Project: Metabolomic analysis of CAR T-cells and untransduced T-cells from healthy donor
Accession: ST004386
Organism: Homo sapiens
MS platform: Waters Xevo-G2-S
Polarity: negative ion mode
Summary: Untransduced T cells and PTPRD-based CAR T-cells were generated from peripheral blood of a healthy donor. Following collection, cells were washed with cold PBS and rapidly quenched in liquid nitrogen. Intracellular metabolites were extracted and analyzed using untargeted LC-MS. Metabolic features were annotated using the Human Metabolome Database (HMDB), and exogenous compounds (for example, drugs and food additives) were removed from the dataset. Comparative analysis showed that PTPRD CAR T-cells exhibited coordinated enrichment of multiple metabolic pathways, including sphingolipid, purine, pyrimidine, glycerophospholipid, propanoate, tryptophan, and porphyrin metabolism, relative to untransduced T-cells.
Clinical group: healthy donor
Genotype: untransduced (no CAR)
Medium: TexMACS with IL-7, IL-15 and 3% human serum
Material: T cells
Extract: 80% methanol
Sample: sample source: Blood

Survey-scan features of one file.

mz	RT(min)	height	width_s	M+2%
453.872	0.11	4.9e3	31	-
469.834	0.14	3.9e3	12	-
172.964	0.16	4.6e3	30	-
316.892	0.19	4.7e3	11	-
324.908	0.21	4.2e3	25	-
154.955	0.23	1.3e4	32	-
260.939	0.26	5.7e3	29	-
186.940	0.26	4.2e3	20	-
240.940	0.31	4.2e3	14	-
216.929	0.38	4.4e3	32	-
254.945	0.40	4.9e3	16	-
308.906	0.41	5.7e3	9	-
310.939	0.41	5.0e3	4	-
245.881	0.45	8.0e3	13	-
241.898	0.52	5.0e3	30	-
421.825	0.52	4.8e3	7	-
310.936	0.57	5.6e3	7	-
626.280	0.60	8.6e3	6	-
208.967	0.62	2.2e4	7	-
162.960	0.62	1.5e4	5	-
310.884	0.62	7.7e3	6	-
136.941	0.62	4.0e3	26	-
438.867	0.64	3.5e4	4	-
422.892	0.64	3.4e4	4	-
278.935	0.64	3.2e4	4	-
490.875	0.64	3.1e4	4	-
636.808	0.64	2.8e4	4	-
406.915	0.64	2.7e4	5	-
516.913	0.64	2.7e4	4	-
474.895	0.64	2.7e4	4	-
506.853	0.64	2.2e4	4	-
688.810	0.64	2.1e4	4	-
338.929	0.64	2.0e4	6	-
574.836	0.64	1.9e4	6	-
392.910	0.64	1.8e4	4	-
324.949	0.64	1.5e4	4	-
323.951	0.64	1.5e4	4	-
262.944	0.64	1.5e4	4	-
294.901	0.64	1.3e4	5	-
320.893	0.64	1.2e4	4	-
318.887	0.64	9.5e3	4	-
246.966	0.64	9.1e3	4	-
405.875	0.64	6.8e3	4	-
134.964	0.64	6.0e3	5	-
491.870	0.64	4.6e3	4	-
275.912	0.64	4.1e3	6	-
244.960	0.65	1.4e4	4	-
487.900	0.65	1.3e4	4	-
488.899	0.65	1.3e4	5	-
316.892	0.65	1.3e4	7	-
618.864	0.65	1.3e4	4	-
116.991	0.65	9.1e3	5	-
132.986	0.65	8.1e3	6	-
472.918	0.65	7.7e3	4	-
118.970	0.65	7.7e3	5	-
191.952	0.65	5.8e3	5	-
102.975	0.65	4.4e3	4	-
172.984	0.65	3.7e3	16	-
178.954	0.67	1.7e4	5	-
115.995	0.67	8.8e3	5	-
530.881	0.71	2.6e4	4	-
652.888	0.71	2.1e4	4	-
720.876	0.71	2.0e4	4	-
698.891	0.71	1.8e4	4	-
235.933	0.71	1.5e4	4	-
394.903	0.71	1.2e4	5	-
926.358	0.72	3.4e4	7	-
1028.341	0.72	3.4e4	4	-
994.342	0.72	3.4e4	7	-
1096.328	0.72	3.1e4	4	-
759.394	0.72	2.5e4	4	-
934.344	0.74	2.8e4	5	-
370.764	0.81	3.3e4	4	-
424.732	0.81	3.0e4	4	-
414.746	0.81	2.4e4	4	-
197.977	0.83	2.6e4	4	-
310.808	0.83	2.6e4	8	-
140.017	0.83	2.5e4	6	-
274.112	0.84	2.9e4	5	-
580.063	0.84	2.7e4	4	-
245.050	0.84	1.9e4	13	-
546.688	0.84	1.7e4	6	-
418.837	0.86	3.6e4	5	-
477.022	0.86	3.6e4	4	-
490.774	0.86	3.5e4	5	-
432.812	0.86	3.4e4	3	-
158.930	0.86	3.4e4	4	-
436.781	0.86	3.3e4	4	-
470.763	0.86	3.3e4	4	-
454.811	0.86	3.1e4	5	-
296.878	0.86	3.1e4	4	-
656.761	0.86	3.1e4	3	-
280.864	0.86	3.0e4	5	-
430.769	0.86	2.9e4	4	-
410.831	0.86	2.8e4	4	-
322.857	0.86	2.8e4	4	-
552.773	0.86	2.8e4	5	-
138.919	0.86	2.8e4	5	-
592.796	0.86	2.7e4	5	-
428.771	0.86	2.7e4	4	-
370.810	0.86	2.6e4	3	-
258.881	0.86	2.6e4	4	-
596.759	0.86	2.6e4	3	-
338.826	0.86	2.6e4	6	-
488.727	0.86	2.6e4	4	-
550.727	0.86	2.6e4	3	-
538.800	0.86	2.6e4	5	-
452.817	0.86	2.5e4	5	-
420.823	0.86	2.4e4	4	-
352.872	0.86	2.3e4	5	-
394.794	0.86	2.3e4	6	-
612.722	0.86	2.2e4	3	-
550.904	0.86	2.1e4	16	-
558.788	0.86	2.1e4	5	-
610.734	0.86	1.9e4	5	-
592.715	0.86	1.9e4	5	-
450.763	0.86	1.9e4	4	-
276.892	0.86	1.9e4	6	-
500.824	0.86	1.8e4	5	-
416.789	0.86	1.8e4	6	-
314.843	0.86	1.8e4	5	-
486.733	0.86	1.8e4	6	-
496.783	0.86	1.8e4	5	-
745.898	0.86	1.6e4	10	-
380.819	0.86	1.6e4	5	-
316.842	0.86	1.6e4	6	-
396.788	0.86	1.5e4	4	-
272.851	0.86	1.5e4	5	-
683.897	0.86	1.2e4	14	-
554.840	0.88	3.3e4	4	-
687.940	0.88	3.0e4	6	-
314.914	0.88	2.7e4	4	-
494.815	0.88	2.7e4	6	-
807.903	0.88	1.6e4	5	-
171.011	0.88	1.6e4	9	-
136.896	0.88	1.5e4	10	-
450.848	0.88	1.0e4	6	-
627.937	0.88	9.3e3	8	-
333.069	0.88	9.2e3	8	-
840.043	0.89	3.2e4	3	-
722.077	0.89	3.0e4	3	-
778.038	0.89	2.4e4	3	-
223.839	0.89	1.2e4	13	-
823.874	0.89	1.1e4	5	-
191.025	0.91	3.5e4	3	-
622.033	0.91	3.5e4	3	-
175.042	0.91	3.5e4	3	-
579.907	0.91	3.3e4	4	-
426.994	0.91	3.3e4	3	-
577.909	0.91	2.4e4	4	-
167.027	0.91	2.2e4	4	-
797.073	0.91	2.2e4	3	-
288.072	0.91	2.2e4	3	-
344.043	0.91	1.7e4	4	-
408.023	0.91	1.6e4	5	-
657.874	0.91	1.6e4	4	-
404.975	0.91	1.5e4	3	-
388.026	0.91	1.5e4	4	-
501.956	0.91	1.4e4	5	-
537.920	0.91	1.4e4	3	-
337.056	0.91	1.3e4	4	-
761.870	0.91	1.3e4	4	-
621.906	0.91	1.0e4	15	-
741.861	0.91	8.8e3	7	-
637.868	0.91	6.5e3	10	-
115.009	0.93	3.4e4	4	-
274.962	0.93	2.6e4	11	-
588.092	0.93	2.3e4	4	-
394.925	0.93	2.2e4	4	-
252.980	0.93	1.9e4	5	-
256.953	0.93	1.9e4	10	-
372.941	0.93	9.9e3	4	-
721.849	0.93	8.1e3	9	-
445.988	0.93	6.7e3	10	-
185.018	0.95	1.7e4	3	-
296.944	0.95	1.6e4	10	-
378.818	0.95	1.4e4	5	-
214.958	0.95	1.3e4	11	-
214.888	0.95	7.4e3	5	-
217.089	0.96	2.3e4	10	-
153.874	0.96	2.1e4	10	-
155.871	0.96	1.5e4	10	-
228.859	0.96	1.4e4	12	-
418.017	0.96	1.3e4	7	-
526.675	0.96	1.1e4	4	-
330.809	0.96	9.9e3	5	-
210.849	0.96	9.8e3	6	-
170.899	0.96	9.4e3	14	-
528.672	0.96	9.2e3	4	-
542.651	0.96	7.7e3	4	-
428.726	0.96	7.2e3	4	-
176.915	0.96	6.3e3	4	-
288.817	0.96	6.2e3	6	-
482.691	0.96	5.9e3	4	-
586.633	0.96	5.1e3	4	-
414.746	0.96	4.6e3	4	-
296.062	0.96	4.3e3	4	-
172.848	0.98	3.4e4	7	-
268.809	0.98	3.1e4	7	-
176.842	0.98	1.2e4	6	-
502.653	0.98	8.0e3	4	-
500.654	0.98	6.3e3	4	-
152.889	0.98	6.0e3	4	-
442.693	0.98	5.8e3	4	-
150.892	0.98	5.2e3	4	-
326.771	0.98	4.9e3	4	-
344.782	0.98	4.9e3	4	-
402.019	1.00	2.3e4	15	-
144.875	1.00	1.9e4	7	-
146.871	1.00	1.8e4	7	-
198.814	1.00	1.2e4	13	-
230.855	1.00	1.0e4	12	-
158.852	1.00	9.3e3	16	-
530.917	1.00	6.4e3	10	-
444.688	1.00	6.3e3	4	-
179.847	1.00	5.5e3	10	-
166.838	1.00	5.4e3	11	-
566.900	1.00	5.3e3	4	-
203.805	1.00	4.8e3	11	-
128.900	1.00	4.4e3	4	-
188.866	1.00	4.3e3	4	-
193.822	1.01	2.4e4	13	-
594.885	1.01	2.0e4	11	-
552.899	1.01	1.8e4	10	-
270.921	1.01	1.4e4	10	-
599.902	1.01	1.1e4	6	-
565.940	1.01	1.1e4	11	-
601.898	1.01	1.0e4	6	-
572.882	1.01	8.7e3	12	-
623.902	1.01	7.4e3	9	-
685.897	1.01	7.3e3	8	-
328.882	1.01	7.3e3	8	-
679.860	1.01	6.8e3	8	-
659.853	1.01	6.7e3	8	-
200.811	1.01	6.5e3	10	-
574.880	1.01	4.8e3	9	-
506.982	1.01	4.6e3	7	-
470.932	1.01	4.5e3	5	-
121.034	1.02	2.4e4	5	-
154.903	1.02	1.3e4	11	-
156.901	1.02	1.0e4	9	-
368.985	1.02	7.0e3	7	-
179.061	1.02	5.1e3	11	-
524.055	1.04	2.9e4	5	-
485.980	1.04	2.7e4	6	-
817.074	1.04	2.4e4	5	-
662.120	1.04	2.3e4	6	-
742.089	1.04	2.2e4	7	-
622.033	1.04	2.2e4	5	-
638.022	1.04	2.0e4	6	-
563.942	1.04	1.7e4	17	-
760.100	1.04	1.5e4	5	-
507.978	1.04	1.5e4	13	-
698.102	1.04	1.2e4	5	-
539.960	1.04	9.1e3	5	-
596.876	1.04	8.7e3	11	-
190.976	1.04	7.5e3	6	-
616.036	1.04	7.1e3	5	-
206.944	1.04	3.7e3	5	-
289.026	1.06	2.9e4	6	-
670.110	1.06	1.9e4	5	-
700.023	1.06	1.6e4	5	-
692.093	1.06	1.6e4	5	-
414.055	1.06	1.5e4	4	-
653.155	1.06	1.5e4	5	-
604.025	1.06	1.4e4	6	-
408.022	1.06	1.4e4	11	-
620.027	1.06	1.3e4	8	-
675.141	1.06	1.2e4	5	-
516.922	1.06	1.2e4	9	-
330.062	1.06	1.1e4	7	-
645.011	1.06	1.0e4	14	-
634.879	1.06	6.5e3	8	-
612.902	1.06	6.3e3	7	-
176.984	1.06	5.7e3	9	-
136.991	1.06	4.9e3	10	-
134.052	1.06	4.6e3	9	-
764.073	1.06	4.2e3	5	-
369.024	1.08	2.3e4	6	-
479.046	1.08	1.3e4	4	-
253.989	1.08	1.1e4	5	-
206.008	1.08	7.2e3	8	-
155.002	1.08	7.0e3	15	-
853.083	1.08	5.4e3	4	-
176.910	1.09	6.7e3	10	-
318.956	1.09	5.6e3	4	-
583.053	1.09	5.5e3	6	-
574.940	1.09	5.1e3	5	-
259.821	1.09	4.9e3	11	-
167.002	1.09	4.8e3	6	-
428.034	1.11	3.2e4	10	-
662.032	1.11	3.2e4	6	-
345.020	1.11	3.1e4	7	-
542.082	1.11	1.9e4	11	-
452.925	1.11	1.7e4	6	-
684.016	1.11	1.6e4	5	-
390.929	1.11	1.6e4	7	-
562.954	1.11	1.6e4	7	-
166.955	1.11	1.5e4	7	-
561.077	1.11	1.3e4	4	-
564.065	1.11	1.2e4	9	-
330.924	1.11	1.1e4	8	-
750.073	1.11	1.1e4	7	-
388.060	1.11	9.7e3	4	-
794.051	1.11	9.5e3	5	-
630.128	1.11	8.1e3	7	-
500.957	1.11	7.6e3	6	-
647.083	1.11	7.5e3	4	-
652.114	1.11	7.1e3	6	-
406.899	1.11	6.9e3	5	-
311.057	1.11	6.6e3	6	-
669.065	1.11	6.4e3	4	-
516.013	1.11	6.1e3	10	-
626.922	1.11	6.0e3	8	-
410.869	1.11	5.9e3	4	-
616.870	1.11	5.5e3	12	-
168.952	1.11	5.2e3	5	-
235.925	1.11	4.8e3	5	-
184.956	1.11	4.4e3	7	-
450.879	1.11	4.2e3	6	-
244.906	1.11	4.0e3	9	-
464.979	1.13	3.5e4	6	-
515.072	1.13	3.3e4	4	-
525.000	1.13	3.2e4	4	-
354.945	1.13	2.7e4	6	-
421.010	1.13	2.4e4	5	-
129.024	1.13	2.4e4	6	-
234.990	1.13	2.2e4	7	-
657.014	1.13	2.1e4	4	-
286.939	1.13	1.8e4	6	-
457.955	1.13	1.7e4	5	-
685.023	1.13	1.6e4	10	-
540.965	1.13	1.5e4	4	-
619.057	1.13	1.5e4	4	-
147.035	1.13	1.5e4	6	-
820.106	1.13	1.5e4	6	-
348.938	1.13	1.4e4	6	-
470.987	1.13	1.4e4	5	-
279.915	1.13	1.4e4	5	-
751.071	1.13	1.3e4	4	-
350.911	1.13	1.3e4	8	-
328.928	1.13	1.3e4	8	-
670.981	1.13	1.3e4	4	-
280.997	1.13	1.3e4	5	-
692.960	1.13	1.2e4	6	-
656.028	1.13	1.2e4	5	-
779.080	1.13	1.1e4	6	-
486.956	1.13	9.8e3	5	-
352.909	1.13	8.7e3	7	-
553.021	1.13	8.3e3	5	-
408.878	1.13	8.3e3	5	-
480.943	1.13	7.7e3	7	-
384.991	1.13	7.2e3	6	-
280.030	1.13	6.9e3	7	-
428.879	1.13	6.7e3	4	-
414.906	1.13	6.6e3	6	-
801.060	1.13	6.4e3	6	-
470.872	1.13	6.3e3	6	-
544.926	1.13	6.1e3	4	-
577.918	1.13	6.0e3	6	-
392.922	1.13	5.6e3	5	-
451.113	1.13	5.4e3	4	-
750.940	1.13	5.4e3	5	-
434.895	1.13	5.1e3	6	-
714.944	1.13	4.5e3	4	-
289.078	1.13	4.4e3	8	-
166.023	1.13	4.3e3	5	-
446.914	1.13	4.2e3	5	-
386.887	1.13	3.9e3	6	-
147.944	1.13	3.7e3	5	-
213.008	1.15	2.2e4	7	-
435.055	1.15	1.7e4	4	-
398.951	1.15	7.5e3	5	-
370.914	1.15	7.4e3	7	-
346.892	1.15	5.7e3	7	-
363.894	1.15	4.3e3	6	-
151.006	1.15	4.0e3	12	-
338.998	1.16	3.4e4	16	-
568.974	1.16	3.2e4	14	-
157.868	1.16	1.8e4	8	-
288.930	1.16	1.6e4	6	-
303.041	1.16	1.4e4	5	-
340.993	1.16	1.2e4	5	-
159.865	1.16	1.1e4	8	-
404.971	1.16	9.6e3	9	-
312.954	1.16	8.2e3	6	-
125.878	1.16	8.0e3	11	-
122.899	1.16	7.1e3	10	-
290.928	1.16	5.6e3	4	-
200.928	1.16	5.5e3	6	-
148.984	1.18	1.7e4	8	-
254.985	1.18	1.6e4	9	-
360.982	1.18	1.5e4	15	-
198.927	1.18	1.3e4	7	-
424.989	1.18	1.2e4	13	-
342.983	1.18	1.0e4	8	-
178.925	1.18	9.4e3	9	-
598.055	1.18	9.0e3	6	-
282.913	1.18	7.7e3	5	-
237.009	1.18	7.5e3	6	-
